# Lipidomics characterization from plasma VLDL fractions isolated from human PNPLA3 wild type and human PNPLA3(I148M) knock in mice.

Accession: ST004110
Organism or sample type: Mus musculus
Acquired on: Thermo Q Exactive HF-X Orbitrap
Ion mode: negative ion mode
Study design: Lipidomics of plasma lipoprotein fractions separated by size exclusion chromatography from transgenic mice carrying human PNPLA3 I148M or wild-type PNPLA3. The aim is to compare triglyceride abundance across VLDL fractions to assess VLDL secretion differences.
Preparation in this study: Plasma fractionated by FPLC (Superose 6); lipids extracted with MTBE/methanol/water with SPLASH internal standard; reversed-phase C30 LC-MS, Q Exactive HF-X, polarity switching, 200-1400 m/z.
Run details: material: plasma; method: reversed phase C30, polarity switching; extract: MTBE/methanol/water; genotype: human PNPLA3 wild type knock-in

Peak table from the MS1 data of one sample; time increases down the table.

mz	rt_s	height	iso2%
372.127	937	5.7e4	-
249.964	938	1.4e5	-
232.932	938	1.0e5	-
346.997	938	9.8e4	-
288.937	938	7.4e4	-
235.919	938	7.3e4	-
358.087	938	5.6e4	-
413.091	938	5.4e4	-
414.125	939	7.6e4	-
325.956	939	7.0e4	-
259.936	940	1.1e5	-
369.103	940	1.0e5	-
239.903	940	6.8e4	-
610.843	940	6.3e4	-
249.214	942	1.1e5	-
290.120	942	8.3e4	-
300.082	942	7.6e4	-
920.953	942	6.7e4	-
719.587	942	6.2e4	-
652.829	942	7.9e4	-
292.090	942	7.1e4	-
349.876	942	6.1e4	-
249.964	943	1.5e5	-
262.990	943	9.6e4	-
350.868	943	8.3e4	-
756.946	944	8.6e4	-
753.577	946	8.2e4	-
582.882	946	6.7e4	-
685.590	947	1.2e5	-
411.385	947	6.2e4	-
225.001	948	1.7e5	-
425.400	948	9.2e4	-
602.854	948	5.8e4	-
371.902	949	9.2e4	-
237.076	949	9.0e4	-
399.960	949	8.6e4	-
227.028	949	7.1e4	-
230.097	949	5.5e4	-
731.623	949	7.1e4	-
468.451	949	6.5e4	-
832.609	950	9.9e4	-
342.053	950	6.8e4	-
396.892	951	1.0e5	-
500.907	951	8.8e4	-
245.989	951	8.3e4	-
540.858	951	7.7e4	-
538.927	952	1.3e5	-
507.208	952	9.0e4	-
317.097	952	8.6e4	-
230.041	952	8.3e4	-
358.087	952	8.0e4	-
249.964	953	1.6e5	-
735.582	953	1.3e5	-
413.090	953	8.3e4	-
216.118	953	7.9e4	-
357.153	953	7.7e4	-
249.220	953	7.2e4	-
306.920	953	7.0e4	-
455.411	953	6.7e4	-
231.049	953	6.6e4	-
536.864	954	9.9e4	-
218.078	954	9.1e4	-
539.505	954	7.3e4	-
552.943	955	1.0e5	-
770.962	955	8.1e4	-
472.936	955	7.0e4	-
427.972	955	6.7e4	-
562.873	955	5.6e4	-
482.958	956	9.4e4	-
209.154	956	7.9e4	-
590.898	956	7.5e4	-
329.158	956	6.0e4	-
208.050	956	5.9e4	-
243.060	957	1.1e5	-
550.945	957	9.9e4	-
1029.873	957	7.3e4	-
414.125	957	7.0e4	-
224.999	958	1.7e5	-
249.964	958	1.7e5	-
550.880	958	9.9e4	-
248.933	958	6.5e4	-
216.118	959	6.6e4	-
523.510	959	5.9e4	-
349.875	960	8.2e4	-
457.168	960	6.4e4	-
514.894	961	1.2e5	-
317.966	962	8.8e4	-
758.942	962	7.4e4	-
225.897	962	7.4e4	-
306.919	962	6.1e4	-
372.127	963	7.8e4	-
232.932	964	1.5e5	-
247.983	964	1.1e5	-
239.903	964	8.5e4	-
362.942	964	7.2e4	-
235.919	964	6.3e4	-
701.585	965	1.2e5	-
756.946	965	8.1e4	-
652.829	965	8.0e4	-
288.937	965	7.2e4	-
249.964	966	1.3e5	-
554.875	966	1.3e5	-
247.795	966	9.3e4	-
677.546	966	8.6e4	-
472.936	966	7.6e4	-
315.082	966	7.0e4	-
227.028	968	8.8e4	-
399.960	968	7.3e4	-
568.893	969	9.8e4	-
482.467	969	6.2e4	-
248.829	970	1.1e5	-
640.811	970	8.4e4	-
301.524	970	5.8e4	-
609.558	971	1.1e5	-
455.152	971	9.9e4	-
353.955	971	9.5e4	-
357.153	971	7.9e4	-
350.868	971	6.7e4	-
468.451	971	8.3e4	-
238.008	971	7.2e4	-
522.912	971	6.8e4	-
576.883	971	5.6e4	-
249.964	972	1.5e5	-
300.082	972	7.9e4	-
616.870	972	7.1e4	-
280.090	973	1.1e5	-
278.111	973	7.3e4	-
219.098	973	6.9e4	-
719.587	974	7.9e4	-
262.989	974	7.7e4	-
212.965	974	6.2e4	-
602.854	974	5.7e4	-
443.151	975	9.4e4	-
236.930	976	1.4e5	-
292.090	976	5.8e4	-
249.964	977	1.5e5	-
482.958	977	8.3e4	-
642.807	977	8.2e4	-
288.936	977	6.7e4	-
235.919	977	6.4e4	-
514.921	977	6.4e4	-
224.998	978	1.6e5	-
203.060	978	6.5e4	-
232.932	979	7.9e4	-
467.948	980	8.2e4	-
1029.874	980	5.8e4	-
350.868	981	1.2e5	-
306.919	981	9.7e4	-
562.875	981	8.3e4	-
616.871	982	7.8e4	-
287.070	983	1.0e5	-
455.411	983	7.0e4	-
550.881	984	7.6e4	-
920.952	984	6.4e4	-
454.436	985	8.3e4	-
652.830	985	8.3e4	-
468.451	985	8.1e4	-
262.990	985	7.5e4	-
228.905	985	6.3e4	-
236.106	985	6.3e4	-
638.814	985	5.4e4	-
241.095	985	5.2e4	-
249.964	986	1.8e5	-
355.087	986	9.2e4	-
582.882	986	8.0e4	-
466.945	986	5.7e4	-
590.899	986	5.7e4	-
259.936	986	1.1e5	-
840.946	986	9.6e4	-
230.097	986	9.3e4	-
218.078	986	8.7e4	-
278.111	987	9.1e4	-
231.110	987	7.6e4	-
329.158	987	7.4e4	-
443.151	988	1.1e5	-
656.823	988	1.1e5	-
301.525	988	7.0e4	-
369.103	989	1.0e5	-
346.997	989	8.9e4	-
238.008	989	8.0e4	-
472.936	989	6.6e4	-
701.585	990	9.5e4	-
386.130	990	7.6e4	-
375.164	990	7.0e4	-
371.901	990	5.9e4	-
457.167	990	5.4e4	-
414.125	991	7.0e4	-
294.954	992	1.4e5	-
582.909	993	7.7e4	-
315.082	993	6.5e4	-
249.118	994	9.7e4	-
249.964	995	1.4e5	-
303.914	995	1.3e5	-
358.087	995	5.6e4	-
562.875	996	2.2e5	-
312.911	996	2.1e5	-
390.871	996	1.4e5	-
236.930	996	1.4e5	-
210.884	996	8.8e4	-
1029.874	996	7.8e4	-
482.958	996	7.3e4	-
534.931	996	5.5e4	-
328.904	996	5.5e4	-
248.729	997	1.5e5	-
496.791	997	1.4e5	-
249.214	997	1.3e5	-
258.917	997	1.2e5	-
317.966	997	7.1e4	-
225.001	998	1.6e5	-
357.116	998	1.1e5	-
770.961	998	9.6e4	-
250.160	998	8.9e4	-
552.943	998	7.1e4	-
814.601	999	1.1e5	-
536.930	999	1.0e5	-
690.956	999	8.4e4	-
372.127	999	7.7e4	-
425.401	999	5.9e4	-
483.443	1000	1.3e5	-
540.858	1000	8.8e4	-
208.072	1000	7.5e4	-
260.916	1000	7.3e4	-
500.907	1000	6.8e4	-
616.871	1000	6.3e4	-
224.997	1001	1.7e5	-
259.936	1001	8.6e4	-
525.490	1001	5.8e4	-
523.510	1002	8.8e4	-
555.499	1002	7.9e4	-
232.932	1004	1.3e5	-
247.983	1004	1.2e5	-
235.919	1004	8.0e4	-
610.843	1004	8.0e4	-
249.214	1005	1.2e5	-
248.830	1005	1.0e5	-
231.048	1005	7.5e4	-
640.810	1005	7.4e4	-
315.082	1006	7.3e4	-
313.047	1006	6.3e4	-
301.115	1007	9.6e4	-
762.602	1008	9.8e4	-
353.955	1008	8.9e4	-
467.948	1008	7.3e4	-
719.588	1008	7.1e4	-
285.909	1008	1.0e5	-
300.082	1009	1.0e5	-
225.897	1009	7.7e4	-
230.098	1009	5.4e4	-
225.001	1010	9.5e4	-
466.945	1010	5.3e4	-
371.902	1011	1.0e5	-
624.860	1011	9.8e4	-
709.647	1011	9.3e4	-
247.795	1011	7.6e4	-
358.899	1012	1.3e5	-
312.911	1012	1.2e5	-
550.880	1012	1.1e5	-
471.944	1012	6.5e4	-
492.856	1012	5.2e4	-
453.432	1013	1.8e5	-
231.110	1013	1.1e5	-
652.829	1013	9.1e4	-
537.526	1013	9.0e4	-
500.440	1013	5.8e4	-
455.411	1013	5.4e4	-
397.369	1013	5.3e4	-
701.585	1014	7.4e4	-
288.937	1014	5.9e4	-
372.127	1015	9.2e4	-
362.942	1015	8.9e4	-
208.073	1015	8.3e4	-
249.118	1015	8.3e4	-
793.630	1015	8.1e4	-
236.930	1015	1.1e5	-
736.586	1016	5.2e4	-
582.881	1017	7.2e4	-
357.116	1018	1.1e5	-
690.956	1018	8.1e4	-
472.936	1018	6.8e4	-
241.095	1019	6.7e4	-
857.676	1020	1.5e5	-
414.125	1020	8.3e4	-
500.907	1020	7.8e4	-
317.966	1020	6.5e4	-
427.157	1020	5.7e4	-
259.936	1021	1.1e5	-
550.945	1021	9.4e4	-
386.130	1021	8.8e4	-
640.811	1021	8.5e4	-
245.989	1021	8.0e4	-
552.943	1021	7.5e4	-
484.955	1021	7.5e4	-
537.526	1021	5.7e4	-
361.149	1021	5.2e4	-
273.121	1022	8.9e4	-
497.459	1022	8.1e4	-
693.653	1023	1.2e5	-
602.854	1023	6.6e4	-
239.903	1023	5.2e4	-
703.592	1024	9.1e4	-
346.997	1025	9.1e4	-
467.948	1025	8.9e4	-
287.069	1026	9.3e4	-
329.158	1026	8.0e4	-
756.945	1026	7.4e4	-
301.526	1026	6.5e4	-
582.909	1027	6.7e4	-
457.167	1028	6.8e4	-
668.842	1028	6.7e4	-
231.048	1028	5.9e4	-
225.897	1029	7.8e4	-
225.000	1030	1.2e5	-
355.087	1030	1.0e5	-
454.436	1030	7.9e4	-
237.076	1032	1.3e5	-
468.451	1032	9.2e4	-
399.960	1032	9.1e4	-
218.078	1032	7.8e4	-
427.156	1032	7.6e4	-
624.860	1034	8.8e4	-
525.490	1034	6.3e4	-
266.910	1034	6.2e4	-
840.946	1035	9.0e4	-
239.903	1035	5.9e4	-
920.952	1036	6.5e4	-
209.927	1037	5.1e4	-
301.115	1039	9.6e4	-
273.121	1039	7.7e4	-
325.034	1039	6.9e4	-
346.997	1039	6.6e4	-
743.596	1039	6.0e4	-
287.070	1040	7.8e4	-
552.943	1041	8.5e4	-
497.459	1041	6.9e4	-
313.047	1041	6.0e4	-
259.936	1042	1.1e5	-
610.843	1042	7.5e4	-
229.107	1042	5.3e4	-
550.880	1043	1.1e5	-
249.214	1043	1.1e5	-
224.995	1044	1.3e5	-
640.810	1044	7.9e4	-
690.956	1044	7.8e4	-
551.542	1044	7.8e4	-
472.936	1044	6.5e4	-
455.411	1044	7.9e4	-
375.164	1044	7.6e4	-
525.491	1044	5.9e4	-
762.603	1045	7.9e4	-
203.060	1045	5.9e4	-
793.629	1046	8.6e4	-
342.054	1046	7.9e4	-
582.909	1047	7.6e4	-
637.589	1047	7.4e4	-
238.008	1048	9.8e4	-
658.820	1048	5.8e4	-
425.400	1049	9.3e4	-
582.882	1049	7.7e4	-
331.113	1049	6.7e4	-
399.960	1050	9.5e4	-
264.934	1050	8.1e4	-
439.889	1050	7.8e4	-
250.964	1050	6.9e4	-
534.932	1050	5.9e4	-
232.932	1052	1.3e5	-
225.897	1052	1.0e5	-
285.909	1052	7.3e4	-
496.483	1052	6.5e4	-
248.938	1052	1.3e5	-
248.827	1052	8.4e4	-
414.125	1052	7.2e4	-
260.916	1052	7.2e4	-
317.965	1052	6.9e4	-
467.948	1052	6.4e4	-
219.098	1052	6.2e4	-
244.107	1052	5.8e4	-
245.989	1053	1.0e5	-
208.073	1053	7.9e4	-
231.049	1053	7.1e4	-
511.474	1054	1.7e5	-
427.971	1054	9.5e4	-
306.919	1054	8.6e4	-
385.939	1054	6.6e4	-
536.864	1055	1.1e5	-
719.587	1055	8.9e4	-
983.841	1056	1.1e5	-
266.910	1056	7.9e4	-
247.794	1056	7.8e4	-
249.121	1056	7.6e4	-
300.081	1056	7.5e4	-
239.903	1056	6.4e4	-
212.988	1056	6.0e4	-
770.961	1057	9.9e4	-
230.098	1057	5.9e4	-
249.009	1058	1.4e5	-
304.915	1059	9.1e4	-
731.622	1059	7.8e4	-
260.916	1060	8.0e4	-
425.401	1060	6.9e4	-
550.945	1061	8.2e4	-
